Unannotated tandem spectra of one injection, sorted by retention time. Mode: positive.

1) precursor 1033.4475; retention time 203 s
Dominant (above 50% of base peak): m/z 209.1287; 181.1337
Major (20-50%): m/z 1031.4427; 1033.4443; 229.9998; 228.0024; 268.1290; 466.1169; 464.1179; 153.1386
Minor (5-20%): m/z 210.1325; 271.1660; 437.2390; 387.0907; 182.1365; 170.1178; 419.2288; 389.0880; 465.1202; 352.0531; 354.0519; 264.1706; 292.1642; 467.1175; 549.1510; 179.0799; 229.0045; 231.0009

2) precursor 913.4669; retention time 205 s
Dominant (above 50% of base peak): m/z 457.2372; 439.2254
Major (20-50%): m/z 197.0376; 215.0481; 421.2150; 458.2393
Minor (5-20%): m/z 440.2299; 292.2268; 207.1732; 422.2170; 459.2354; 241.0265
Trace (below 5%): m/z 441.2245; 198.0224; 198.0378; 216.0495; 154.0323; 171.0579; 148.0067; 395.2364; 189.1633; 199.0347; 259.0391; 217.0443; 319.2411

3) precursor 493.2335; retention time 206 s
Dominant (above 50% of base peak): m/z 493.2323
Minor (5-20%): m/z 135.0795; 327.1585; 209.1200; 303.1954; 123.1160; 293.0584; 136.0822; 133.0674; 213.1298; 491.2568
Trace (below 5%): m/z 328.1608

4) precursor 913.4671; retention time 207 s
Dominant (above 50% of base peak): m/z 457.2392; 439.2255
Major (20-50%): m/z 197.0380; 458.2399
Minor (5-20%): m/z 421.2169; 215.0480; 479.2166; 440.2241; 198.0282; 292.2248; 459.2366; 189.1624; 207.1766; 189.0691; 441.2196; 169.0404; 216.0275; 191.1783; 216.0549; 259.0349; 747.6165; 208.1788; 465.2381; 319.2389; 545.1955; 171.0596; 493.2325; 151.0769

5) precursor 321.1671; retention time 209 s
Dominant (above 50% of base peak): m/z 321.1687
Minor (5-20%): m/z 180.9812; 162.9757; 231.1750; 109.0634; 133.1002; 214.0899; 155.0892; 198.9993; 225.0885; 169.0946; 213.0908; 319.2232; 128.0606
Trace (below 5%): m/z 153.0827; 105.0687; 319.1682

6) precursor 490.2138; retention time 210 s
Dominant (above 50% of base peak): m/z 300.2078
Major (20-50%): m/z 302.2068; 301.2128
Minor (5-20%): m/z 147.1126; 472.2079; 474.1970; 400.2417; 123.0411; 109.1026; 181.0885; 173.0961; 453.2392; 120.0210; 207.1743; 173.0000; 154.9916; 139.1113
Trace (below 5%): m/z 162.0660; 283.2501; 299.0930; 159.0838; 165.1641; 176.0835; 209.9144; 236.1339

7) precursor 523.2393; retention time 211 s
Dominant (above 50% of base peak): m/z 523.2428; 223.9991
Major (20-50%): m/z 228.0015; 322.2360; 136.1112; 230.0007; 268.1281; 374.7339; 516.2237
Minor (5-20%): m/z 517.2307; 170.1174; 153.1372; 181.1331; 167.0797; 381.7411; 323.2390; 516.7274; 223.1680; 517.7248; 388.7301; 264.1714; 184.1330; 231.0026; 224.1054; 382.2377; 269.1348; 156.1373; 250.1197

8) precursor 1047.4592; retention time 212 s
Dominant (above 50% of base peak): m/z 209.1279; 181.1325
Major (20-50%): m/z 1033.4412; 464.1166; 1031.4456; 466.1151; 229.9986; 228.0018; 268.1282; 1032.4431; 153.1380
Minor (5-20%): m/z 437.2371; 292.1646; 387.0913; 419.2265; 1034.4430; 210.1337; 465.1192; 389.0873; 1045.4609; 269.1284; 271.1644; 1047.4700; 182.1365; 467.1180; 179.0806; 250.1169; 229.0039

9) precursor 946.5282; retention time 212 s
Dominant (above 50% of base peak): m/z 209.1276; 181.1332; 228.0013; 930.3937
Major (20-50%): m/z 932.3981; 464.1183; 229.9986; 153.1391; 931.4000; 420.1911; 946.5300; 243.1133
Minor (5-20%): m/z 170.1169; 292.1645; 466.1110; 387.0942; 336.1925; 210.1315; 167.0799; 192.1045; 933.3926; 142.1220; 283.1737; 150.0943; 264.1729; 747.3980; 354.0441; 187.1216

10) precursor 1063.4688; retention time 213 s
Dominant (above 50% of base peak): m/z 209.1274; 181.1327; 1047.4584
Major (20-50%): m/z 464.1156; 1045.4620; 466.1158; 268.1296; 228.0030; 230.0006; 1046.4653; 1048.4597; 153.1408
Minor (5-20%): m/z 184.1334; 285.1811; 387.0886; 451.2552; 465.1208; 467.1194; 231.0020; 389.0910; 182.1349; 210.1313; 352.0566; 267.1712; 156.1347; 292.1650; 154.1353; 1049.4624

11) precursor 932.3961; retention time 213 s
Dominant (above 50% of base peak): m/z 479.2175; 209.1280; 181.1332
Major (20-50%): m/z 930.3945; 228.0031; 932.3936; 229.9996
Minor (5-20%): m/z 170.1157; 466.1119; 464.1204; 264.1694; 153.1370; 336.1874; 439.2313; 352.0516; 355.0508; 179.0794; 354.0502; 210.1317; 167.0817; 477.1982; 595.2080; 230.9960; 182.1371; 473.2832; 292.1663; 387.0971; 389.0908

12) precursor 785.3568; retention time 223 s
Dominant (above 50% of base peak): m/z 785.3584
Major (20-50%): m/z 463.2089
Minor (5-20%): m/z 461.2081; 347.1761; 595.2724; 341.1913; 413.1783; 367.1678; 462.2154; 155.0684; 613.2757; 411.1062; 782.3928; 358.2132; 415.2455; 421.1999; 119.0832; 245.1458; 783.4504; 306.1304; 357.1994; 439.1945; 323.1779; 413.1120

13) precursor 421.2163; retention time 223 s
Dominant (above 50% of base peak): m/z 197.0371
Major (20-50%): m/z 421.2118
Minor (5-20%): m/z 273.1841; 215.0499; 179.0281; 241.0250; 345.1929; 189.1614; 198.0409; 105.0711; 135.0977; 419.2249; 274.1845; 154.0873; 292.2256; 419.2544; 137.0941
Trace (below 5%): m/z 255.1714; 161.0626; 167.0820; 117.0717

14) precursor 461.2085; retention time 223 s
Dominant (above 50% of base peak): m/z 461.2080
Minor (5-20%): m/z 176.0136
Trace (below 5%): m/z 220.0032; 261.0299; 197.0362; 156.8795; 194.0205; 263.0065; 179.0255; 332.2133; 109.0284; 383.1343; 387.1938; 193.0878

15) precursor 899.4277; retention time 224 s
Dominant (above 50% of base peak): m/z 461.2088
Major (20-50%): m/z 462.2107
Minor (5-20%): m/z 463.2114
Trace (below 5%): m/z 220.0033; 263.0093

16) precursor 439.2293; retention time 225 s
Dominant (above 50% of base peak): m/z 197.0390; 421.2180
Major (20-50%): m/z 179.0277; 422.2193
Minor (5-20%): m/z 198.0244; 241.0277; 439.2259; 423.2170; 199.0340
Trace (below 5%): m/z 180.0115; 215.0475; 223.0170; 292.2274; 207.1735; 109.1010; 111.9855

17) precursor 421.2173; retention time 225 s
Dominant (above 50% of base peak): m/z 197.0369
Major (20-50%): m/z 421.2155
Minor (5-20%): m/z 241.0291; 179.0277; 198.0376; 215.0471; 147.1168; 213.1631; 159.1159; 273.1799
Trace (below 5%): m/z 123.0800; 199.0316; 238.1129; 309.1648; 291.1541; 207.1737; 129.9944

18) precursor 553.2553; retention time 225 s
Dominant (above 50% of base peak): m/z 553.2562
Major (20-50%): m/z 366.2613
Minor (5-20%): m/z 209.9825; 367.2630
Trace (below 5%): m/z 166.0840; 334.2385; 210.9827; 223.1691; 285.2249

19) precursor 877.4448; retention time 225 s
Dominant (above 50% of base peak): m/z 439.2261; 197.0375
Major (20-50%): m/z 421.2156
Minor (5-20%): m/z 440.2293; 422.2177; 241.0274; 215.0479; 441.2267; 198.0392
Trace (below 5%): m/z 189.1630; 199.0336; 207.1729; 423.2137; 292.2260

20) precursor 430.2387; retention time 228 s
Dominant (above 50% of base peak): m/z 430.2383
Minor (5-20%): m/z 366.2408; 188.1016; 336.2218
Trace (below 5%): m/z 428.2109; 398.1987; 367.2358; 171.1230; 263.1331; 143.0895; 185.1327; 364.3707; 107.0869; 174.0938

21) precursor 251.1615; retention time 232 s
Dominant (above 50% of base peak): m/z 251.1615
Minor (5-20%): m/z 172.1012; 207.1775; 233.1525; 131.0822; 119.0853
Trace (below 5%): m/z 235.0970; 189.1631

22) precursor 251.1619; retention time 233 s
Dominant (above 50% of base peak): m/z 251.1613
Minor (5-20%): m/z 116.0054
Trace (below 5%): m/z 147.1129

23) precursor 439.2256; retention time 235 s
Dominant (above 50% of base peak): m/z 197.0376; 421.2155
Minor (5-20%): m/z 179.0265; 422.2162; 241.0264; 439.2242; 199.0320; 198.0249; 423.2158; 292.2269
Trace (below 5%): m/z 129.9940; 437.1878; 111.9822; 215.0498; 173.9850; 109.1014; 151.0710; 242.0287; 119.0834

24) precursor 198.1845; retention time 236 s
Dominant (above 50% of base peak): m/z 198.1844
Minor (5-20%): m/z 161.1306; 179.1374; 119.0829; 95.0866; 133.1011; 168.0498
Trace (below 5%): m/z 179.1044; 137.1335; 135.1161; 181.1207; 180.1431; 182.1122

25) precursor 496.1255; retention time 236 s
Dominant (above 50% of base peak): m/z 496.1234; 212.0297; 464.1526
Major (20-50%): m/z 341.0854; 311.0995; 357.1033; 195.0047; 463.1440; 172.0796; 196.0100; 238.0106; 107.0490
Minor (5-20%): m/z 337.0753; 140.0269; 342.0888; 213.0352; 197.0183; 111.0265; 139.0203; 358.1042; 355.0963; 466.1380; 483.1161; 465.1516; 295.0820; 210.0168; 383.0773; 140.1084

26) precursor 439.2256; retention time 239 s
Dominant (above 50% of base peak): m/z 197.0385; 421.2152
Minor (5-20%): m/z 241.0284; 179.0276; 439.2236; 422.2168; 198.0273; 437.2010; 199.0322; 111.9871
Trace (below 5%): m/z 133.1006; 292.2266; 423.2175; 215.0483; 207.1765; 95.0846; 180.0125; 119.0831; 129.9963; 105.0698; 223.0113; 107.0885; 151.0348; 205.1622

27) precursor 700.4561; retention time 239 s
Dominant (above 50% of base peak): m/z 441.2408; 199.0524
Major (20-50%): m/z 423.2291; 442.2418
Minor (5-20%): m/z 700.4548; 132.0109; 200.0549; 292.2267; 424.2335; 200.0372; 207.1762; 443.2379; 155.0636; 683.4454; 682.4401
Trace (below 5%): m/z 201.0467; 189.1670; 153.0492; 208.1772; 223.1123; 379.2428; 138.0368; 471.3001; 147.1154; 95.0902; 197.0376; 357.2161; 423.2851

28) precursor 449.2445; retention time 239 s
Dominant (above 50% of base peak): m/z 449.2451
Minor (5-20%): m/z 327.2069; 242.1471; 341.2181; 329.2212; 152.0470; 218.1580; 331.2177; 315.1947; 274.1673
Trace (below 5%): m/z 369.1829

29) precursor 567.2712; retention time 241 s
Dominant (above 50% of base peak): m/z 567.2705
Major (20-50%): m/z 380.2755
Minor (5-20%): m/z 180.0974; 209.9841; 381.2810
Trace (below 5%): m/z 348.7208; 210.9832; 110.9713; 366.2733; 172.0976

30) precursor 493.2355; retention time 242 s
Dominant (above 50% of base peak): m/z 493.2350
Minor (5-20%): m/z 209.9829; 306.2385
Trace (below 5%): m/z 307.2440; 210.9858; 223.1668; 135.0806; 266.2438; 211.9802; 195.0052; 288.1900; 196.0074; 464.1530; 119.0867; 197.0181; 147.1157; 341.0873; 107.0484; 242.1276; 269.2578; 486.3901; 333.2426; 286.1937; 212.0235; 189.1615; 267.2522

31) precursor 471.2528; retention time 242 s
Dominant (above 50% of base peak): m/z 266.2477
Major (20-50%): m/z 267.2503
Minor (5-20%): m/z 453.2410; 188.0001; 284.2587
Trace (below 5%): m/z 454.2459; 169.9889; 128.1071; 189.1648; 207.1704; 123.1161; 156.1383; 268.2551; 142.1228; 455.2410; 147.1144

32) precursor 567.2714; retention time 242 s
Dominant (above 50% of base peak): m/z 567.2708
Major (20-50%): m/z 380.2778
Minor (5-20%): m/z 209.9835; 180.0986; 381.2765; 223.1691
Trace (below 5%): m/z 202.0875; 348.2464; 156.0800; 228.1037

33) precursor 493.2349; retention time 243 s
Dominant (above 50% of base peak): m/z 493.2348
Major (20-50%): m/z 209.9828
Minor (5-20%): m/z 306.2391
Trace (below 5%): m/z 210.9856; 212.0287; 135.0788; 307.2387; 223.1684; 211.9787; 335.2276; 149.1296; 341.0743; 333.2344; 238.0122; 311.0902; 195.0056

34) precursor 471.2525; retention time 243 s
Dominant (above 50% of base peak): m/z 266.2475
Major (20-50%): m/z 267.2509
Minor (5-20%): m/z 453.2392; 188.0010; 284.2574; 454.2453
Trace (below 5%): m/z 189.1656; 142.1251; 268.2531; 169.9910; 207.1750; 197.0373; 95.0843; 109.1017; 147.1167; 471.2554; 128.1066; 119.0861; 165.1638; 455.2395

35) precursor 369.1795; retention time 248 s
Dominant (above 50% of base peak): m/z 333.2017; 369.1805
Major (20-50%): m/z 334.2080
Minor (5-20%): m/z 179.0656; 335.2159; 159.0792
Trace (below 5%): m/z 335.1933; 147.1178

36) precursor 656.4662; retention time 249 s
Dominant (above 50% of base peak): m/z 656.4676
Major (20-50%): m/z 653.4689; 654.4734; 138.0357; 361.2276; 379.2390
Minor (5-20%): m/z 155.0645; 638.4549; 378.2577; 181.0400; 584.4240; 137.1008; 275.1973; 620.4377; 156.0535; 254.1308; 198.0665; 639.4548; 349.2383; 357.2013; 139.0408; 453.2994; 330.1554; 149.1261; 225.1239; 197.0726; 380.2384; 362.2303

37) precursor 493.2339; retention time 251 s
Dominant (above 50% of base peak): m/z 493.2340
Major (20-50%): m/z 209.9826
Minor (5-20%): m/z 306.2378; 333.2398; 171.1129; 491.2877; 241.1975; 189.1316
Trace (below 5%): m/z 361.2352; 269.2001; 201.0827; 145.1014; 195.0032; 313.2071; 147.1130; 210.9846; 334.2408; 212.0291

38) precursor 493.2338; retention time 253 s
Dominant (above 50% of base peak): m/z 493.2309
Major (20-50%): m/z 209.9827
Minor (5-20%): m/z 306.2362; 464.1470; 161.1331; 105.0710; 341.0793; 333.2440; 253.1651
Trace (below 5%): m/z 172.0761; 295.0771

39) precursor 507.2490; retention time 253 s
Dominant (above 50% of base peak): m/z 300.2076; 302.2051
Major (20-50%): m/z 507.2509
Minor (5-20%): m/z 487.2013; 187.9993; 301.2119; 120.0210; 488.2006; 189.1624; 109.0985; 318.2206; 207.1782; 95.0851; 303.2054; 94.0412; 489.2056; 487.3292; 320.2227
Trace (below 5%): m/z 490.2360; 147.1133; 463.2581

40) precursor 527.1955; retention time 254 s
Dominant (above 50% of base peak): m/z 527.1956
Major (20-50%): m/z 209.9831
Minor (5-20%): m/z 282.2423; 264.2302; 210.9862; 340.2002
Trace (below 5%): m/z 351.2517; 302.2044; 223.1653; 283.2437; 491.2206; 304.2211; 161.1326; 341.2052; 265.2320; 489.1942; 133.0984; 342.1982; 119.0839; 259.2096; 303.2083; 122.0166; 211.9783; 105.0724; 97.1020; 149.0978; 173.1294; 163.1151

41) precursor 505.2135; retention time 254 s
Dominant (above 50% of base peak): m/z 300.2087
Major (20-50%): m/z 302.2052
Minor (5-20%): m/z 487.2018; 301.2126; 187.9998; 120.0207; 318.2171; 489.1986; 169.9914; 189.1635
Trace (below 5%): m/z 303.2090; 192.0918; 320.2074; 162.0676; 488.2024; 133.1007; 490.2058; 95.0840; 189.9975; 207.1717; 109.1014; 235.1989; 164.0625; 198.0330; 199.0273; 216.1146; 94.0406

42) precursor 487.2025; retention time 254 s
Dominant (above 50% of base peak): m/z 197.0370; 421.2130
Major (20-50%): m/z 241.0264
Minor (5-20%): m/z 422.2188; 198.0246; 198.0368; 467.2602; 182.0581; 468.2617; 215.0497; 179.0269; 449.2485; 243.0846; 180.0292; 424.2137; 292.2275; 284.2570; 151.0325; 161.0995; 199.0966; 189.1586; 469.2605
Trace (below 5%): m/z 439.2212; 266.2418; 423.2154; 313.1487; 485.2654; 440.2257

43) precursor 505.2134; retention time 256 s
Dominant (above 50% of base peak): m/z 300.2081
Major (20-50%): m/z 302.2046; 301.2100
Minor (5-20%): m/z 188.0013; 487.2036; 488.2004; 318.2184; 489.2034; 189.1621; 165.1628; 120.0205; 169.9874
Trace (below 5%): m/z 207.1757; 119.0844; 162.0679; 204.1105; 303.2122; 109.1015; 176.0844; 505.2112; 111.0802; 121.1001; 148.0492; 163.1470; 321.2232; 123.1206; 190.0985; 178.0813

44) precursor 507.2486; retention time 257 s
Dominant (above 50% of base peak): m/z 507.2479; 300.2079
Major (20-50%): m/z 302.2062
Minor (5-20%): m/z 301.2117; 188.0021; 119.0860; 189.1640; 487.1996; 320.2139; 318.2157; 303.2090; 94.0442; 169.9926; 207.1700; 244.1561; 463.2574; 488.2032; 489.1963
Trace (below 5%): m/z 361.7096; 178.0805; 447.2932; 109.1035; 321.2213; 491.2135; 123.1184; 204.1230

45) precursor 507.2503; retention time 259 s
Dominant (above 50% of base peak): m/z 507.2483
Minor (5-20%): m/z 300.2059; 361.7025; 301.2090; 489.1967; 302.2058; 120.0250; 463.2646; 417.2104; 152.0132; 487.1950
Trace (below 5%): m/z 488.2180; 505.2125; 172.1003; 133.1021; 332.2244; 348.2000; 188.0019; 94.0408; 433.2087

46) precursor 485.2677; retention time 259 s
Dominant (above 50% of base peak): m/z 197.0374; 467.2550; 421.2152
Minor (5-20%): m/z 198.0236; 179.0264; 422.2161; 241.0287; 468.2570; 485.2651; 153.0462; 207.1733; 199.0344; 439.2282; 197.0735; 423.2143; 243.0806; 169.0396; 469.2583; 137.0925; 133.0992
Trace (below 5%): m/z 215.0529; 266.2435; 331.1571; 154.0346; 292.2290; 137.1339; 403.2032; 189.1588

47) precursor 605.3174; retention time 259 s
Dominant (above 50% of base peak): m/z 605.3159; 137.0453
Major (20-50%): m/z 221.1905
Minor (5-20%): m/z 151.0744; 451.2747; 315.1922; 587.3038; 277.2148; 483.2557; 349.1899; 602.3326; 123.0806; 177.1314; 295.2339; 603.2952; 361.7094; 367.1306; 225.1193; 323.1388; 331.2303; 602.2390; 111.1045; 138.0466; 351.1795; 362.2058; 163.1064; 175.1481; 153.0392

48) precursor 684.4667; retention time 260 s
Dominant (above 50% of base peak): m/z 684.4651
Major (20-50%): m/z 407.2375; 424.2634
Minor (5-20%): m/z 276.2332; 201.0696; 630.4292; 648.4411; 227.0489; 666.4502; 207.1744; 408.2404; 425.2574; 244.0746; 442.2741; 189.1633
Trace (below 5%): m/z 450.2428; 631.4330; 649.4449; 167.0812; 277.2356; 667.4527; 132.0120; 406.2512; 184.0426; 612.4183; 409.2351; 632.4337; 363.2460

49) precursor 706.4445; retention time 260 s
Dominant (above 50% of base peak): m/z 706.4434
Minor (5-20%): m/z 662.4523; 619.4120
Trace (below 5%): m/z 419.2344; 506.2648; 663.4536; 620.4114; 444.2635; 350.2122; 462.2802; 507.2695; 621.4208; 428.2848; 703.4384; 664.4557; 464.2599; 704.4248; 391.2385; 403.2386; 421.2451; 420.2385; 334.2574; 357.2002; 359.2200; 478.2324; 333.2488; 335.2154; 575.4350

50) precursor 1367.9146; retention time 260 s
Dominant (above 50% of base peak): m/z 684.4620; 685.4639
Minor (5-20%): m/z 686.4669; 666.4510
Trace (below 5%): m/z 667.4477; 684.5589; 648.4555; 687.4672; 685.5615

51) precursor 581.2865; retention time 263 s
Dominant (above 50% of base peak): m/z 581.2859
Major (20-50%): m/z 394.2902
Minor (5-20%): m/z 209.9835; 395.2980; 579.3722; 194.1132; 465.1925
Trace (below 5%): m/z 207.1705; 223.1615; 211.9762; 396.3026; 579.2704; 185.1297; 276.2008

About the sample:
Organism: Cyanobacteria
MS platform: maXis
Dataset: Cyanobacteria Plate 32 33 34
